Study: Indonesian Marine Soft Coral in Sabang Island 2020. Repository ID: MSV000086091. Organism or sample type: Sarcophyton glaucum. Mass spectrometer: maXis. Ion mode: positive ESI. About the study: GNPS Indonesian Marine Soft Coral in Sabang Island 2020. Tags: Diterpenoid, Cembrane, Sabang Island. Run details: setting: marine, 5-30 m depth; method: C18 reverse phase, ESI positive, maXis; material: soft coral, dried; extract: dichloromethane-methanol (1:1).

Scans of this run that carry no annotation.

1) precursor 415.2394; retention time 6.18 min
159.0938 (2), 355.2162 (38), 356.2199 (8), 415.2392 (100)

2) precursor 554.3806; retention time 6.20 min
86.0663 (9), 104.0802 (45), 105.0835 (4), 124.9749 (20), 166.0414 (4), 181.0064 (22), 184.0544 (27), 224.0886 (16), 240.0845 (55), 258.0961 (100), 259.0981 (8), 520.3741 (51), 521.3741 (14)

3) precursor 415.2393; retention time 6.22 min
84.9307 (22), 84.9993 (29), 119.0624 (18), 145.0779 (23), 175.0908 (19), 339.1519 (34), 355.2171 (100), 356.2195 (41), 357.1667 (76), 371.1814 (39), 375.1775 (41), 389.1928 (41), 393.1952 (20), 415.2386 (89)

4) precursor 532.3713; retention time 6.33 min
104.0800 (21), 146.9594 (5), 473.2963 (100), 474.2997 (27), 532.3719 (15)

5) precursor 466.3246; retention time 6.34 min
154.9886 (4), 294.3040 (100), 295.3081 (28), 312.3160 (21), 313.3195 (9), 392.2851 (7), 448.3139 (5), 464.2313 (5), 466.3253 (10)

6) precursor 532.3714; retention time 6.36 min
104.0801 (24), 146.9590 (7), 473.2963 (100), 474.3000 (26), 475.3021 (4), 532.3712 (13)

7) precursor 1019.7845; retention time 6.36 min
104.0801 (18), 510.3892 (100), 511.3924 (28), 512.3957 (4), 1019.7844 (12)

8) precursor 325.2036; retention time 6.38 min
104.0794 (8), 105.0423 (11), 119.0596 (8), 133.0783 (11), 143.0625 (10), 145.0776 (21), 156.0709 (8), 157.0806 (23), 159.0948 (13), 169.0828 (11), 173.1152 (8), 183.0981 (11), 197.1140 (10), 325.2042 (100)

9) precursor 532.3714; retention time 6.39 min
104.0798 (23), 146.9594 (7), 473.2960 (100), 474.2994 (29), 475.3018 (5), 532.3724 (16)

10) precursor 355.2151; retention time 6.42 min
93.0424 (2), 105.0424 (2), 119.0602 (3), 121.0773 (4), 147.0950 (2), 157.0802 (2), 161.1121 (2), 175.0891 (2), 183.0884 (2), 195.0861 (2), 196.1031 (2), 243.0755 (2), 353.1990 (30), 355.2154 (100)

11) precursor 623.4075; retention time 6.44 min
323.1880 (100), 324.1914 (22), 341.1994 (20), 342.2027 (5)

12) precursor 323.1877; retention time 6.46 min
81.0396 (2), 93.0412 (2), 107.0569 (1), 119.0596 (1), 121.0749 (2), 133.0766 (1), 149.1123 (1), 157.0789 (1), 160.1022 (1), 163.0918 (1), 175.1295 (1), 183.0942 (1), 323.1877 (100)

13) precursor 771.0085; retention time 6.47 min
184.0543 (36), 215.1263 (26), 283.1936 (28), 445.2637 (11), 470.2900 (11), 479.2961 (38), 479.7980 (25), 488.3019 (18), 488.8036 (12), 620.3989 (100), 620.9008 (92), 621.4019 (45), 621.9026 (16), 639.3741 (13)

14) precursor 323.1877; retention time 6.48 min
67.0227 (1), 93.0413 (1), 105.0429 (2), 109.0728 (2), 111.0533 (2), 133.0760 (2), 143.0595 (1), 145.0783 (1), 147.0941 (1), 159.0955 (2), 171.0981 (1), 199.0959 (1), 203.1235 (1), 323.1878 (100)

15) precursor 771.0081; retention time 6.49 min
184.0543 (100), 185.0569 (8), 215.1265 (8), 283.1941 (11), 375.1757 (5), 471.3148 (6), 479.2946 (12), 479.7985 (9), 488.3004 (6), 620.3986 (26), 620.9006 (23), 621.4026 (11), 639.3712 (6), 768.5933 (18)

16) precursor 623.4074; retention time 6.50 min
323.1880 (100), 324.1913 (22), 325.2003 (8), 341.1989 (20), 342.2026 (5), 477.9858 (6), 540.0041 (18), 558.0157 (5)

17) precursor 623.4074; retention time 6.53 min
323.1884 (100), 324.1913 (23), 325.2015 (11), 331.9440 (6), 341.1993 (21), 393.9647 (10), 413.9715 (7), 415.9663 (6), 455.9822 (9), 475.9886 (10), 477.9858 (20), 540.0039 (50), 541.0080 (6), 558.0156 (17)

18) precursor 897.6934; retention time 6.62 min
75.0131 (6), 93.0264 (28), 299.2829 (5), 317.2945 (100), 318.2977 (23), 391.2752 (20), 392.2788 (4), 395.3097 (5), 450.3499 (13)

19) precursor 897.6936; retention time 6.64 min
93.0264 (20), 184.0536 (13), 201.1448 (6), 317.2945 (53), 318.2974 (11), 391.2747 (100), 392.2755 (19), 428.3662 (12), 450.3506 (64), 451.3544 (19), 471.3232 (23), 484.3427 (7), 894.5883 (8), 895.5755 (8)

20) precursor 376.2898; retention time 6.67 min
294.3036 (38), 295.3069 (8), 330.2824 (100), 331.2852 (18), 332.2798 (26)

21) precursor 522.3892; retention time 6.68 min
86.0671 (14), 104.0798 (72), 105.0833 (4), 124.9748 (33), 166.0418 (7), 181.0062 (27), 184.0542 (94), 185.0575 (5), 240.0845 (31), 522.3888 (100)

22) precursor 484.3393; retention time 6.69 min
136.0498 (4), 146.9860 (13), 150.0674 (2), 206.1339 (2), 220.1511 (2), 338.3302 (3), 360.3153 (31), 361.3173 (9), 409.2925 (17), 410.2980 (11), 411.2989 (2), 440.2797 (3), 481.8297 (1), 484.3391 (100)

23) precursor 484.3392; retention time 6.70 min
136.0495 (7), 146.9860 (13), 150.0668 (3), 206.1354 (1), 220.1517 (2), 338.3324 (2), 360.3144 (33), 361.3177 (8), 409.2930 (17), 410.2979 (12), 411.2984 (3), 440.2816 (3), 458.2924 (1), 484.3392 (100)

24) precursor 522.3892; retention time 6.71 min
86.0675 (11), 104.0801 (73), 105.0826 (4), 124.9749 (31), 166.0417 (7), 181.0069 (30), 184.0543 (95), 185.0582 (6), 240.0844 (29), 522.3887 (100)

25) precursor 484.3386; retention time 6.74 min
136.0503 (6), 146.9871 (10), 150.0687 (5), 175.1280 (3), 184.0555 (2), 220.1511 (3), 360.3148 (32), 361.3183 (7), 409.2929 (18), 410.2944 (13), 411.2970 (3), 412.2980 (2), 482.3763 (3), 484.3398 (100)

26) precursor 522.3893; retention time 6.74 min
86.0670 (19), 104.0797 (73), 124.9751 (37), 166.0415 (6), 181.0070 (22), 184.0541 (96), 185.0585 (4), 240.0827 (26), 519.2600 (9), 522.3889 (100)

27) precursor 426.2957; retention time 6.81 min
84.9993 (25), 95.0589 (2), 138.0286 (7), 139.0359 (3), 144.0795 (4), 152.0485 (2), 166.0625 (3), 346.2972 (5), 362.2950 (19), 363.2984 (5), 367.1840 (3), 369.2904 (6), 411.2716 (3), 426.2955 (100)

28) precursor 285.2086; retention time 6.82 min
105.0424 (100), 107.0592 (85), 119.0595 (73), 121.0752 (51), 133.0785 (58), 145.0780 (98), 147.0952 (55), 157.0803 (88), 159.0943 (62), 169.0808 (50), 171.0969 (76), 185.1126 (60), 227.1633 (54), 285.2097 (61)

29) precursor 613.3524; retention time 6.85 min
119.0601 (58), 121.0761 (82), 133.0775 (53), 143.0616 (53), 145.0784 (72), 149.0743 (97), 157.0794 (59), 169.0806 (56), 171.0956 (55), 173.1114 (69), 211.1302 (72), 223.1320 (71), 237.1477 (60), 553.3295 (100)

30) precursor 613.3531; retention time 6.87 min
119.0610 (21), 133.0770 (17), 149.0747 (38), 157.0798 (29), 197.1151 (18), 211.1305 (22), 225.1485 (17), 235.1317 (17), 311.2245 (37), 323.1880 (100), 324.1871 (18), 325.2043 (35), 553.3276 (33), 611.4271 (25)

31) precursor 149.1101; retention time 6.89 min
77.0074 (14), 79.0235 (17), 91.0260 (100), 92.0307 (12), 93.0415 (39), 95.0217 (12), 103.0257 (17), 105.0175 (16), 105.0430 (63), 107.0575 (29), 115.0293 (16), 117.0445 (38), 119.0594 (42), 121.0771 (14)

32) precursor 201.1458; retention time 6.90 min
81.0400 (22), 91.0257 (19), 105.0431 (47), 119.0603 (63), 129.0454 (35), 131.0624 (42), 133.0777 (42), 143.0629 (38), 144.0701 (23), 145.0784 (100), 147.0943 (26), 157.0800 (31), 159.0954 (57), 171.0967 (24)

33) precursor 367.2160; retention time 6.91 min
95.0213 (32), 105.0426 (29), 119.0596 (28), 131.0615 (21), 133.0771 (41), 143.0621 (67), 145.0781 (34), 149.0735 (24), 159.0939 (21), 161.0747 (100), 163.0901 (39), 285.2087 (30), 307.1912 (26), 367.2163 (82)

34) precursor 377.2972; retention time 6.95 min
109.0383 (4), 123.0557 (19), 179.1236 (100), 180.1270 (10), 321.2323 (11), 377.2959 (38)

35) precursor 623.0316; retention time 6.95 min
289.9316 (4), 331.9438 (7), 351.9503 (5), 393.9633 (13), 413.9714 (12), 415.9670 (11), 455.9826 (13), 475.9879 (16), 477.9858 (29), 478.9835 (4), 540.0036 (78), 541.0024 (7), 558.0161 (25), 623.0321 (100)

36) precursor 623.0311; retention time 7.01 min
289.9309 (5), 331.9439 (9), 351.9523 (5), 393.9636 (15), 413.9715 (9), 415.9669 (9), 455.9822 (15), 457.9792 (6), 475.9905 (17), 477.9854 (30), 540.0044 (79), 541.0073 (9), 558.0147 (24), 623.0325 (100)

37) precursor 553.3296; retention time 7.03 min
121.0759 (35), 145.0786 (25), 157.0797 (20), 171.0970 (19), 196.1060 (25), 197.1118 (28), 211.1309 (100), 212.1368 (27), 223.1317 (18), 225.1466 (20), 235.1297 (21), 263.1289 (22), 319.1946 (46), 553.3304 (54)

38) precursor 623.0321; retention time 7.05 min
289.9302 (6), 331.9435 (8), 351.9483 (5), 393.9627 (17), 413.9688 (13), 415.9659 (11), 455.9824 (15), 475.9894 (16), 477.9852 (29), 540.0037 (86), 541.0084 (9), 558.0154 (28), 623.0322 (100)

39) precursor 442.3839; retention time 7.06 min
84.9990 (76), 144.0783 (10), 383.3095 (17), 384.3107 (3), 439.2974 (16), 440.2965 (4), 442.3840 (100)

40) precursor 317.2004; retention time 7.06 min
105.0425 (96), 107.0587 (93), 119.0607 (99), 121.0769 (67), 133.0768 (100), 143.0637 (79), 145.0788 (97), 147.0947 (63), 149.0733 (59), 157.0791 (59), 159.0948 (98), 173.1122 (77), 175.0925 (68), 177.0705 (57)

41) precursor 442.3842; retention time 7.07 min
84.9988 (85), 86.0027 (5), 144.0788 (12), 281.2707 (5), 383.3077 (16), 384.3118 (5), 439.2973 (12), 440.2968 (5), 442.3843 (100)

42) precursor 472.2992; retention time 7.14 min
107.0583 (3), 184.0535 (6), 311.2827 (4), 312.2896 (10), 315.2159 (5), 352.3441 (7), 368.3406 (4), 369.3470 (17), 412.2745 (75), 413.2777 (16), 469.2825 (3), 469.4388 (12), 470.4302 (3), 472.2982 (100)

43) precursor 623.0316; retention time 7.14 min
331.9442 (10), 351.9495 (6), 353.9473 (5), 393.9638 (17), 413.9702 (11), 415.9660 (11), 455.9830 (15), 457.9793 (7), 475.9889 (19), 477.9849 (32), 540.0033 (90), 541.0066 (11), 558.0145 (28), 623.0320 (100)

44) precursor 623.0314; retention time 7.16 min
289.9308 (6), 331.9449 (9), 351.9502 (8), 393.9651 (17), 413.9709 (14), 415.9659 (12), 455.9817 (16), 457.9796 (6), 475.9883 (20), 477.9853 (35), 540.0040 (86), 541.0071 (10), 558.0157 (29), 623.0312 (100)

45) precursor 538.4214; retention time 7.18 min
86.0669 (10), 104.0800 (100), 105.0828 (6), 124.9752 (18), 184.0543 (69), 185.0570 (4), 538.4212 (80)

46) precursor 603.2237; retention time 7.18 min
483.2105 (7), 497.1934 (7), 498.2026 (56), 499.2080 (68), 500.2126 (27), 501.2197 (8), 520.2055 (8), 526.1977 (8), 527.2040 (77), 528.2084 (31), 529.1917 (11), 543.2029 (13), 544.2039 (13), 603.2241 (100)

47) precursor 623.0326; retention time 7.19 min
289.9323 (5), 331.9443 (9), 351.9516 (6), 393.9640 (16), 413.9722 (12), 415.9665 (11), 455.9822 (16), 457.9778 (4), 475.9895 (21), 477.9853 (29), 540.0038 (84), 541.0063 (11), 558.0161 (26), 623.0321 (100)

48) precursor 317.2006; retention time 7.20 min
105.0429 (77), 107.0588 (60), 119.0592 (100), 131.0614 (43), 133.0768 (62), 143.0628 (45), 145.0793 (80), 147.0941 (44), 157.0785 (47), 159.0956 (90), 161.0742 (56), 171.0959 (57), 173.1119 (44), 175.0918 (40)

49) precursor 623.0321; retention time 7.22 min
289.9311 (6), 331.9432 (9), 351.9521 (6), 393.9633 (15), 413.9701 (12), 415.9671 (9), 455.9843 (15), 457.9779 (6), 475.9879 (19), 477.9858 (32), 540.0040 (82), 541.0062 (10), 558.0168 (28), 623.0315 (100)

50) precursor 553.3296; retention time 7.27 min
121.0771 (51), 133.0770 (38), 145.0792 (40), 157.0791 (50), 169.0814 (48), 171.0966 (47), 173.1120 (43), 195.0968 (46), 196.1075 (54), 197.1123 (52), 211.1306 (100), 225.1488 (38), 319.1960 (39), 553.3287 (62)

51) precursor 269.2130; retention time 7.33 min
105.0427 (65), 107.0591 (65), 119.0597 (65), 131.0616 (72), 133.0773 (52), 145.0784 (90), 147.0944 (57), 157.0800 (62), 159.0957 (91), 161.1114 (54), 171.0962 (56), 199.1297 (49), 213.1467 (58), 269.2132 (100)

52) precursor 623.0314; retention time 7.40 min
289.9321 (4), 331.9445 (10), 351.9527 (6), 393.9636 (14), 413.9718 (11), 415.9657 (10), 455.9829 (16), 457.9779 (6), 475.9889 (17), 477.9849 (30), 540.0034 (78), 541.0076 (11), 558.0167 (26), 623.0319 (100)

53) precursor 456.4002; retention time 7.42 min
84.9990 (56), 86.0033 (3), 144.0794 (10), 295.2888 (3), 397.3241 (17), 398.3271 (5), 456.3997 (100)

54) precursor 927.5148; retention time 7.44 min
104.0802 (5), 184.0531 (13), 424.3150 (12), 499.3556 (25), 500.3666 (5), 526.3905 (7), 566.5549 (4), 612.5233 (5), 651.2990 (10), 652.3016 (5), 923.5377 (7), 924.5419 (8), 925.5552 (62), 927.5155 (100)

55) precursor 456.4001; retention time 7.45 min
84.9989 (80), 86.0031 (3), 144.0793 (11), 295.2881 (4), 397.3246 (18), 398.3273 (4), 456.3996 (100)

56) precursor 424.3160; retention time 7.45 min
109.0237 (1), 136.0495 (6), 150.0668 (4), 178.1002 (3), 206.1342 (2), 220.1509 (3), 248.1836 (1), 290.2319 (1), 346.2990 (1), 360.3146 (15), 361.3179 (3), 409.2924 (3), 422.2995 (2), 424.3158 (100)

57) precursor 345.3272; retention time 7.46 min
71.0540 (70), 75.0127 (92), 85.0717 (96), 93.0262 (100), 97.0734 (26), 105.0441 (22), 107.0582 (23), 119.0625 (18), 131.0610 (20), 133.0765 (29), 169.0808 (18), 177.1422 (34), 183.0973 (23), 285.2073 (27)

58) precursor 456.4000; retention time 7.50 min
84.9990 (76), 86.0026 (4), 144.0788 (10), 295.2883 (4), 397.3233 (16), 398.3273 (4), 456.3998 (100)

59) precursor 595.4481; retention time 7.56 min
172.0813 (10), 309.2081 (100), 310.2111 (20), 311.2198 (5), 593.2750 (12)

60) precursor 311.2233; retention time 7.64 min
81.0400 (16), 97.0367 (7), 107.0595 (10), 122.9869 (7), 131.0606 (17), 133.0752 (7), 140.9986 (13), 145.0779 (9), 157.0830 (13), 172.0656 (7), 173.0894 (11), 182.0960 (31), 215.1667 (7), 311.2238 (100)
